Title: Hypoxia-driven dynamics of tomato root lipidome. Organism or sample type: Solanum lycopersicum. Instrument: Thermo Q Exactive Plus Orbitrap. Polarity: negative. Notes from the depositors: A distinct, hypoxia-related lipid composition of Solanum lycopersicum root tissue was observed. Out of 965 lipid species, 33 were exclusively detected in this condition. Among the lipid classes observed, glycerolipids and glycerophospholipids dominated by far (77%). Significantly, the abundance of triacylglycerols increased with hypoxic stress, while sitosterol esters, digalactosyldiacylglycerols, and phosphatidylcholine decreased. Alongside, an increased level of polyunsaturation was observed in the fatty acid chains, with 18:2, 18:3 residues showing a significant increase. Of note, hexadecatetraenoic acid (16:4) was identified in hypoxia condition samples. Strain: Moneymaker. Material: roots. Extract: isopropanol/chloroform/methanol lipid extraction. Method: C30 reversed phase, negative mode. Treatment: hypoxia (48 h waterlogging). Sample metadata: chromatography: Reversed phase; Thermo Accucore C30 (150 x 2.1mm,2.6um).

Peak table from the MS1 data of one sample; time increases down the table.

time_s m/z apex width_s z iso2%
1446 822.6437 1.7e5 8 1 -
1446 239.0594 1.2e5 7 - -
1446 313.0785 9.8e4 7 - -
1446 165.0398 8.9e4 7 - -
1446 708.6495 5.3e4 7 - -
1448 928.7008 4.4e5 8 1 15
1448 112.9806 2.2e5 25 - -
1448 868.6341 1.0e5 8 1 -
1448 966.7529 8.4e4 7 - -
1449 112.9975 8.8e4 10 - -
1452 912.7144 1.1e5 7 1 11
1454 112.9976 8.1e4 2 - -
1455 983.7315 1.4e5 7 1 29
1456 132.9221 2.9e5 4 - -
1458 145.0494 4.3e5 14 - -
1458 840.6482 3.1e5 8 1 15
1460 159.0652 2.6e5 1057 - -
1460 991.7453 1.9e5 7 1 23
1461 726.6618 2.4e5 6 1 -
1461 112.9447 1.8e5 10 - -
1461 127.0387 9.4e4 14 - -
1463 852.6486 2.6e5 8 1 16
1463 131.9143 7.7e4 23 - -
1463 258.9006 7.1e4 15 - -
1465 117.9350 3.9e5 14 - -
1465 145.9224 2.9e5 23 1 -
1465 159.9778 1.7e5 25 - -
1465 101.9323 1.4e5 24 - -
1465 145.9301 1.2e5 23 - -
1465 682.6357 1.1e5 8 1 -
1465 130.9277 9.3e4 21 - -
1465 159.8928 8.7e4 24 - -
1465 160.9173 8.7e4 21 - -
1465 192.8896 6.7e4 21 - -
1465 213.9102 5.4e4 23 - -
1466 116.9195 5.1e5 18 1 22
1466 248.9602 3.6e5 6 - -
1466 222.8777 3.5e5 21 - -
1466 219.8781 2.5e5 10 - -
1466 220.8770 2.4e5 13 - -
1466 216.8791 2.1e5 20 - -
1466 113.9248 2.1e5 24 - -
1466 189.9203 1.9e5 24 - -
1466 133.9223 1.9e5 24 - -
1466 190.8875 1.5e5 15 - -
1466 162.8924 1.4e5 23 - -
1466 224.8798 1.4e5 13 - -
1466 117.9177 1.4e5 24 - -
1466 218.8774 1.3e5 15 - -
1466 551.1987 1.3e5 11 - -
1466 142.9278 1.3e5 21 - -
1466 221.8783 1.3e5 21 - -
1466 188.8869 1.2e5 10 - -
1466 342.8549 1.1e5 24 - -
1466 160.8916 1.1e5 23 - -
1466 180.9723 1.1e5 10 - -
1466 341.8572 1.1e5 26 - -
1466 156.8937 1.0e5 23 - -
1466 187.8879 9.8e4 13 - -
1466 183.8970 9.4e4 10 - -
1466 112.9976 9.1e4 19 - -
1466 197.9624 9.0e4 5 - -
1466 184.8889 8.3e4 23 - -
1466 189.8882 6.7e4 11 - -
1466 290.8656 6.6e4 20 - -
1466 299.9191 6.6e4 13 - -
1466 186.8872 5.9e4 16 - -
1466 288.8649 5.6e4 18 - -
1466 161.8930 5.4e4 24 - -
1466 170.8323 5.2e4 8 - -
1466 343.8525 5.1e4 10 - -
1466 340.8593 5.1e4 10 - -
1468 117.9273 3.7e5 24 1 5
1468 916.7013 3.3e5 8 1 17
1468 100.9245 1.3e5 24 - -
1468 206.8501 6.5e4 16 - -
1468 164.8944 6.2e4 24 - -
1468 208.8482 5.3e4 18 - -
1468 118.9352 5.0e4 24 - -
1469 134.8934 2.0e5 21 - -
1469 212.8490 1.1e5 16 - -
1469 210.8483 7.6e4 13 - -
1469 124.9900 5.4e4 24 - -
1471 209.8492 8.4e4 15 - -
1471 136.8904 6.7e4 21 - -
1471 193.0274 5.4e4 254 - -
1473 383.2592 4.6e5 24 1 -
1473 353.2122 1.3e5 24 1 -
1473 793.6559 1.0e5 7 1 -
1473 839.6613 7.0e4 8 - -
1473 989.5783 6.2e4 7 1 -
1473 173.9253 5.1e4 24 - -
1474 129.0544 1.7e5 85 - -
1474 148.9176 1.5e5 187 - -
1474 885.6826 9.8e4 15 1 -
1476 113.0232 2.5e5 10 - -
1476 147.9200 1.9e5 178 - -
1476 112.9803 1.8e5 22 - -
1476 768.6723 1.0e5 8 1 -
1478 116.9195 4.9e5 7 - -
1478 340.2362 4.7e5 24 1 -
1478 117.9350 3.6e5 8 - -
1478 156.9799 3.0e5 24 - -
1478 415.2239 1.9e5 24 1 -
1478 160.9727 1.6e5 24 - -
1478 114.9327 1.6e5 24 - -
1478 112.9809 1.4e5 16 - -
1478 437.2055 1.2e5 13 - -
1478 726.6619 1.1e5 8 1 -
1478 407.1687 7.5e4 24 - -
1478 926.6862 7.3e4 7 - -
1478 643.1786 7.2e4 8 - -
1478 160.9781 6.3e4 25 - -
1479 226.9780 3.2e5 10 - -
1479 551.1987 2.3e5 10 1 -
1479 997.7479 2.2e5 8 1 17
1479 112.9457 1.6e5 9 - -
1479 597.1886 1.4e5 10 1 -
1479 248.9603 1.2e5 8 - -
1481 112.9976 8.8e4 16 - -
1481 845.6512 8.5e4 8 - -
1485 738.6619 2.0e5 8 1 11
1486 239.0594 1.1e5 5 - -
1486 165.0398 8.2e4 4 - -
1486 313.0785 8.1e4 5 - -
1488 817.6503 5.9e4 8 1 -
1491 112.9809 1.9e5 20 - -
1491 176.9123 1.3e5 6 - -
1493 942.7165 3.7e5 9 1 21
1493 551.1986 3.4e5 14 1 -
1493 112.9457 2.1e5 16 - -
1493 127.0387 1.0e5 36 - -
1493 113.0244 8.9e4 15 - -
1493 158.8919 7.0e4 9 - -
1493 173.9253 6.0e4 17 - -
1493 930.7165 5.5e4 8 - -
1495 597.1885 2.1e5 16 1 -
1495 156.8937 1.2e5 17 - -
1495 184.8889 1.2e5 18 - -
1495 299.9189 9.0e4 16 - -
1495 343.8525 6.5e4 16 - -
1495 154.9726 5.6e4 10 - -
1496 145.9224 3.2e5 19 - -
1496 118.9228 1.9e5 16 - -
1496 190.8875 1.7e5 18 - -
1496 180.9722 1.5e5 15 - -
1496 221.8782 1.5e5 18 - -
1496 218.8773 1.5e5 16 - -
1496 342.8547 1.4e5 15 - -
1496 341.8571 1.2e5 16 - -
1496 290.8656 1.1e5 15 - -
1496 159.8928 1.1e5 19 - -
1496 187.8879 1.1e5 18 - -
1496 206.9720 8.4e4 19 - -
1496 288.8648 8.0e4 15 - -
1496 287.8660 7.8e4 16 - -
1496 164.8944 7.4e4 16 - -
1496 106.9170 7.0e4 318 - -
1496 257.9084 6.1e4 13 - -
1496 329.9016 5.8e4 13 - -
1496 210.9159 5.7e4 13 - -
1496 286.8653 5.2e4 13 - -
1498 220.8769 2.6e5 18 - -
1498 216.8790 2.3e5 16 - -
1498 224.8797 2.0e5 16 - -
1498 261.9140 1.7e5 19 - -
1498 197.9624 1.5e5 11 - -
1498 142.9278 1.4e5 17 - -
1498 271.0160 1.4e5 11 - -
1498 117.9177 1.4e5 19 - -
1498 160.8916 1.3e5 19 - -
1498 131.9143 9.4e4 19 - -
1498 160.9173 8.6e4 18 - -
1498 251.8852 8.5e4 11 - -
1498 213.9100 8.4e4 15 - -
1498 854.6641 8.2e4 8 1 -
1498 319.8726 8.0e4 8 - -
1498 284.8669 7.9e4 11 - -
1498 189.8881 6.6e4 18 - -
1498 280.8981 5.8e4 10 - -
1498 289.8663 5.8e4 11 - -
1498 332.8264 5.6e4 11 - -
1498 292.8678 5.4e4 15 - -
1498 241.8562 5.1e4 10 - -
1498 193.9307 5.0e4 73 - -
1500 113.0229 2.9e5 23 - -
1500 219.8781 2.6e5 18 - -
1500 113.9248 2.2e5 19 - -
1500 162.8923 1.9e5 16 - -
1500 133.9223 1.7e5 20 - -
1500 188.8869 1.2e5 18 - -
1500 145.9301 1.0e5 22 - -
1500 118.9255 1.0e5 20 - -
1500 183.8970 1.0e5 16 - -
1500 643.1784 9.9e4 15 1 -
1500 130.9277 9.3e4 19 - -
1500 170.8323 8.3e4 11 - -
1500 294.9501 7.6e4 11 - -
1500 233.9302 7.2e4 20 - -
1500 192.8896 6.9e4 16 - -
